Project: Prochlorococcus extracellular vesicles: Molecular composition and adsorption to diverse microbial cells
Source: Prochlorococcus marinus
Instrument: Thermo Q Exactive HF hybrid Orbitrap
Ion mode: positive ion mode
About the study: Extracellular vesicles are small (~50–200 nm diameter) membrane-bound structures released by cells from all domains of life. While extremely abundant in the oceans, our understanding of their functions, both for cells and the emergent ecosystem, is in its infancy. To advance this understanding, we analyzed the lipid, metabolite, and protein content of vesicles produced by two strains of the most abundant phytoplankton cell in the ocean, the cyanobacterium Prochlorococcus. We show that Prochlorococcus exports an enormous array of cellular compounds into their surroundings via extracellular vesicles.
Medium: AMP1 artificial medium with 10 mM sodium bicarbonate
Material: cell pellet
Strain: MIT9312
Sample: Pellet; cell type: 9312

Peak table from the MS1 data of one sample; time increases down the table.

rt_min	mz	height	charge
6.49	121.084	8.8e4	-
6.50	126.077	9.9e4	-
6.50	251.991	5.9e4	-
6.52	128.131	1.7e5	-
6.52	263.124	9.1e4	-
6.55	122.547	5.6e4	-
6.57	265.189	1.5e5	-
6.57	423.120	6.0e4	-
6.57	339.345	5.3e4	-
6.58	174.137	3.0e5	-
6.63	199.181	4.4e5	1
6.65	238.191	6.3e4	-
6.65	407.374	5.8e4	-
6.66	141.547	5.4e4	-
6.68	210.160	1.2e5	-
6.68	354.051	9.2e4	-
6.68	223.180	8.8e4	-
6.68	183.143	6.7e4	-
6.68	86.080	5.5e4	-
6.71	426.156	1.0e5	-
6.72	440.172	2.0e5	-
6.72	211.144	8.8e4	-
6.72	392.097	7.4e4	-
6.72	279.019	6.0e4	-
6.74	101.116	1.9e5	-
6.74	399.251	5.6e4	-
6.75	371.363	6.1e4	-
6.77	119.120	1.8e5	-
6.77	485.219	9.6e4	-
6.77	172.976	9.5e4	-
6.77	439.101	7.5e4	-
6.77	227.139	6.1e4	-
6.77	530.143	6.1e4	-
6.77	238.119	5.8e4	-
6.77	229.120	5.4e4	-
6.79	508.210	1.1e5	-
6.80	122.547	5.5e4	-
6.80	432.280	5.5e4	-
6.80	86.097	5.4e4	-
6.82	259.255	6.8e4	-
6.90	155.118	1.0e5	-
6.91	331.223	1.5e5	-
6.91	230.046	5.9e4	-
6.93	208.064	2.1e5	-
6.93	241.155	1.1e5	-
6.93	211.119	6.3e4	-
6.94	144.066	1.2e5	-
6.94	391.285	5.8e4	-
6.96	130.159	3.5e5	-
6.99	240.143	6.8e4	-
6.99	126.111	6.8e4	-
6.99	120.091	5.5e4	-
7.04	473.148	8.5e4	-
7.05	266.054	7.5e4	-
7.05	114.055	7.2e4	-
7.05	163.076	6.7e4	-
7.07	172.109	5.8e4	-
7.07	112.062	5.4e4	-
7.08	99.069	7.8e4	-
7.10	99.092	2.7e5	-
7.10	145.097	2.4e5	-
7.10	123.092	1.9e5	-
7.10	125.090	1.6e5	-
7.10	84.056	1.5e5	-
7.10	161.082	1.4e5	-
7.10	141.086	1.2e5	-
7.10	192.088	9.9e4	-
7.10	152.118	7.8e4	-
7.10	137.107	7.3e4	-
7.10	107.061	7.3e4	-
7.10	153.063	7.3e4	-
7.12	87.056	5.4e5	-
7.12	455.189	1.0e5	-
7.12	96.064	9.5e4	-
7.12	90.056	5.9e4	-
7.12	118.062	5.8e4	-
7.12	124.051	5.4e4	-
7.13	250.080	3.7e5	-
7.13	112.095	7.3e4	-
7.13	172.072	5.8e4	-
7.15	228.098	2.7e5	-
7.16	208.170	8.0e4	-
7.16	169.072	6.9e4	-
7.16	140.093	5.8e4	-
7.16	319.042	5.6e4	-
7.18	381.110	4.3e5	-
7.18	113.091	3.9e5	-
7.18	395.125	3.4e5	-
7.18	111.067	2.5e5	-
7.18	130.098	2.1e5	-
7.18	452.147	1.6e5	-
7.18	158.093	1.3e5	-
7.18	177.077	1.2e5	-
7.18	405.110	1.2e5	-
7.18	137.071	1.1e5	-
7.18	184.108	9.8e4	-
7.18	419.125	8.5e4	-
7.18	257.150	8.0e4	-
7.18	142.086	7.0e4	-
7.18	138.078	6.7e4	-
7.18	183.088	6.5e4	-
7.18	261.131	6.0e4	-
7.18	183.144	5.5e4	-
7.18	190.155	5.4e4	-
7.20	449.147	5.6e5	1
7.20	166.098	2.9e5	-
7.20	100.087	2.3e5	-
7.20	151.087	1.2e5	-
7.20	131.081	9.7e4	-
7.20	102.075	8.9e4	-
7.20	166.108	8.2e4	-
7.20	296.045	7.5e4	-
7.20	126.111	7.0e4	-
7.20	464.184	6.8e4	-
7.20	196.108	6.4e4	-
7.20	282.030	6.1e4	-
7.20	423.120	6.0e4	-
7.20	491.158	6.0e4	-
7.20	164.101	5.9e4	-
7.20	434.136	5.5e4	-
7.20	197.129	5.5e4	-
7.21	143.120	1.5e5	-
7.21	84.081	1.2e5	-
7.21	339.141	1.1e5	-
7.21	208.119	7.3e4	-
7.21	115.051	6.2e4	-
7.21	275.099	5.8e4	-
7.23	309.041	2.6e5	-
7.23	202.109	2.0e5	-
7.23	169.108	1.3e5	-
7.23	251.223	9.0e4	-
7.23	208.181	7.9e4	-
7.23	113.084	7.3e4	-
7.23	436.152	7.2e4	-
7.23	196.144	6.5e4	-
7.23	382.130	6.1e4	-
7.23	154.072	5.9e4	-
7.23	407.374	5.4e4	-
7.24	163.098	6.0e5	-
7.24	126.103	6.0e5	-
7.24	126.066	5.6e5	-
7.24	531.201	4.3e5	-
7.24	149.082	4.0e5	-
7.24	175.098	3.6e5	-
7.24	150.103	3.6e5	-
7.24	367.094	3.5e5	-
7.24	463.163	2.9e5	-
7.24	134.071	2.8e5	-
7.24	179.093	2.6e5	-
7.24	113.082	2.0e5	-
7.24	144.102	2.0e5	-
7.24	157.108	1.8e5	-
7.24	156.077	1.8e5	-
7.24	165.077	1.7e5	-
7.24	135.067	1.5e5	-
7.24	191.093	1.5e5	-
7.24	127.098	1.5e5	-
7.24	164.082	1.4e5	-
7.24	150.066	1.4e5	-
7.24	178.098	1.3e5	-
7.24	323.057	1.3e5	-
7.24	189.114	1.2e5	-
7.24	205.109	1.0e5	-
7.24	204.124	1.0e5	-
7.24	153.113	1.0e5	-
7.24	187.098	9.8e4	-
7.24	182.092	9.3e4	-
7.24	152.093	9.1e4	-
7.24	197.103	7.8e4	-
7.24	183.124	7.5e4	-
7.24	173.082	7.3e4	-
7.24	210.113	7.0e4	-
7.24	209.103	6.9e4	-
7.24	229.141	6.7e4	-
7.24	396.146	6.4e4	-
7.24	165.139	6.3e4	-
7.24	154.086	6.3e4	-
7.24	176.082	5.9e4	-
7.24	205.119	5.7e4	-
7.24	183.113	5.6e4	-
7.24	229.119	5.5e4	-
7.24	155.154	5.5e4	-
7.26	114.067	6.1e5	-
7.26	138.103	3.7e5	-
7.26	193.109	2.1e5	-
7.26	162.103	1.6e5	-
7.26	155.093	1.4e5	-
7.26	228.207	1.3e5	-
7.26	207.124	9.6e4	-
7.26	194.104	9.4e4	-
7.26	420.120	7.8e4	-
7.26	152.071	7.1e4	-
7.27	138.066	3.8e5	-
7.27	153.102	1.3e5	-
7.27	169.097	1.1e5	-
7.27	123.075	9.9e4	-
7.27	304.176	8.5e4	-
7.27	130.050	8.0e4	-
7.27	198.124	7.1e4	-
7.27	207.186	5.8e4	-
7.27	111.079	5.6e4	-
7.29	165.062	1.7e5	-
7.29	112.095	7.5e4	-
7.29	159.113	7.3e4	-
7.31	137.090	7.6e4	-
7.32	223.094	4.2e5	-
7.32	175.059	8.7e4	-
7.32	252.157	7.6e4	-
7.34	109.076	5.3e5	-
7.34	154.097	5.3e5	-
7.34	152.082	3.9e5	-
7.34	128.082	3.5e5	-
7.34	139.087	2.8e5	-
7.34	164.093	2.8e5	-
7.34	127.062	2.3e5	-
7.34	178.109	1.8e5	-
7.34	141.077	1.5e5	-
7.34	113.108	1.5e5	-
7.34	155.081	1.2e5	-
7.34	181.097	1.0e5	-
7.34	86.080	7.5e4	-
7.34	164.118	6.8e4	-
7.34	150.077	6.6e4	-
7.34	165.102	6.5e4	-
7.34	200.093	5.7e4	-
7.34	128.090	5.7e4	-
7.36	134.033	5.7e5	-
7.36	87.092	4.2e5	-
7.36	143.081	1.4e5	-
7.36	150.006	7.9e4	-
7.36	140.118	6.0e4	-
7.36	135.092	5.6e4	-
7.37	130.061	1.6e5	-
7.37	113.048	9.5e4	-
7.37	168.025	5.5e4	-
7.39	127.073	1.6e5	-
7.40	85.040	2.6e5	-
7.40	156.113	8.4e4	-
7.40	183.160	7.7e4	-
7.42	144.113	1.4e5	-
7.42	140.068	1.2e5	-
7.42	102.055	1.1e5	-
7.42	234.134	8.6e4	-
7.42	140.681	7.9e4	-
7.42	141.547	7.2e4	-
7.43	182.129	8.2e4	-
7.46	491.157	5.5e4	-
7.48	133.105	3.1e5	-
7.48	227.065	1.8e5	-
7.48	193.002	6.7e4	-
7.50	327.073	4.9e5	-
7.50	205.083	7.1e4	-
7.50	300.202	5.6e4	-
7.53	165.054	6.7e4	-
7.53	208.021	6.1e4	-
7.54	91.095	6.4e4	-
7.56	207.018	1.3e5	-
7.56	128.071	7.9e4	-
7.56	202.013	6.2e4	-
7.56	337.983	5.9e4	-
7.56	173.128	5.6e4	-
7.57	127.050	1.8e5	-
7.57	114.103	9.5e4	-
7.59	124.898	7.1e4	-
7.62	113.035	6.8e4	-
7.65	126.896	7.5e4	-
7.67	140.045	1.8e5	-
7.67	227.980	1.5e5	-
7.76	225.982	1.4e5	-
7.76	176.139	1.0e5	-
7.78	187.108	1.8e5	-
7.78	172.109	5.9e4	-
7.79	219.134	1.2e5	-
7.79	532.203	8.0e4	-
7.79	209.165	5.4e4	-
7.81	257.074	1.2e5	-
7.81	213.123	7.9e4	-
7.81	285.030	5.8e4	-
7.81	217.104	5.5e4	-
7.82	155.129	1.1e5	-
7.82	138.078	8.0e4	-
7.82	204.049	7.2e4	-
7.84	143.120	1.6e5	-
7.86	113.046	1.1e5	-
7.87	327.073	3.9e5	-
7.87	352.201	7.3e4	-
7.87	112.095	7.0e4	-
7.87	94.547	5.5e4	-
7.87	229.119	5.4e4	-
7.93	86.097	4.5e5	-
7.93	127.073	5.4e4	-
7.95	150.058	3.3e5	-
7.95	209.052	2.2e5	-
7.95	190.155	7.9e4	-
7.95	137.046	5.4e4	-
7.97	217.155	3.1e5	-
7.97	87.094	2.8e5	-
7.97	587.454	1.5e5	-
7.97	152.057	8.9e4	-
7.97	126.077	8.2e4	-
7.97	301.260	5.6e4	-
7.98	331.223	1.4e5	-
7.98	217.119	7.4e4	-
8.00	291.069	6.6e4	-
8.01	133.032	9.4e4	-
8.01	140.057	5.6e4	-
8.03	588.456	6.4e4	-
8.03	107.072	5.8e4	-
8.03	191.111	5.3e4	-
8.04	156.042	1.2e5	-
8.04	151.061	6.2e4	-
8.06	136.051	2.0e5	-
8.06	273.147	6.0e4	-
8.09	143.114	9.9e4	-
8.11	436.152	5.5e4	-
8.12	178.072	1.5e5	-
8.12	103.098	1.2e5	-
8.12	166.108	6.4e4	-
8.14	479.188	1.6e5	-
8.14	232.119	7.5e4	-
8.15	165.071	2.7e5	-
8.15	176.093	2.6e5	-
8.15	143.067	8.1e4	-
8.15	199.119	8.1e4	-
8.17	139.050	1.9e5	-
8.17	105.074	1.4e5	-
8.19	181.031	3.4e5	-
8.19	122.007	1.8e5	-
8.19	169.072	6.6e4	-
8.19	191.104	5.8e4	-
8.19	139.062	5.5e4	-
8.20	156.991	6.5e4	-
8.22	206.025	7.6e4	-
8.23	144.077	1.9e5	-
8.23	99.067	1.4e5	-
8.23	166.083	1.1e5	-
8.23	129.077	1.1e5	-
8.23	144.081	7.9e4	-
8.23	143.048	6.2e4	-
8.23	276.093	6.1e4	-
8.25	137.082	5.6e5	-
8.25	124.041	3.8e5	-
8.25	115.087	2.9e5	-
8.25	186.944	1.5e5	-
8.25	145.076	1.3e5	-
8.25	120.973	1.2e5	-
8.25	161.999	8.8e4	-
8.25	216.124	8.7e4	-
8.25	154.990	7.2e4	-
8.25	192.124	6.6e4	-
8.26	146.093	7.4e4	-
8.26	97.992	6.9e4	-
8.28	274.057	2.1e5	-
8.28	159.077	9.4e4	-
8.28	212.033	7.7e4	-
8.28	130.065	6.4e4	-
8.28	120.102	5.5e4	-
8.29	180.044	4.5e5	-
8.29	192.062	3.6e5	-
8.29	163.033	2.0e5	-
8.29	199.041	1.6e5	-
8.29	221.023	1.5e5	-
8.29	219.989	1.2e5	-
8.29	89.071	1.2e5	-
8.29	318.112	6.0e4	-
8.31	146.060	1.0e5	-
8.31	231.116	6.6e4	-
8.31	138.055	6.3e4	-
8.31	239.021	6.2e4	-
8.31	225.021	5.8e4	-
8.31	159.092	5.5e4	-
8.31	185.077	5.5e4	-
8.33	165.062	2.2e5	-
8.33	123.067	2.1e5	-
8.33	143.120	1.6e5	-
8.33	183.029	1.0e5	-
8.33	105.066	8.8e4	-
8.33	207.059	8.0e4	-
8.33	277.088	7.1e4	-
8.33	313.000	5.5e4	-
8.34	141.051	3.5e5	1
8.34	275.091	3.4e5	-
8.34	179.054	1.6e5	-
8.34	208.116	1.4e5	-
8.34	237.987	8.4e4	-
8.36	191.089	1.1e5	-
8.36	152.036	6.8e4	-
8.36	172.109	5.3e4	-
8.37	117.066	1.9e5	-
8.37	82.014	9.4e4	-
8.37	153.033	8.3e4	-
8.37	354.337	7.7e4	-
8.37	98.097	6.9e4	-
8.37	213.233	6.0e4	-
8.37	171.088	5.5e4	-
8.39	129.066	1.1e5	-
8.39	131.126	1.1e5	-
8.39	167.013	6.2e4	-
8.40	151.035	4.9e5	-
8.42	223.116	5.5e5	-
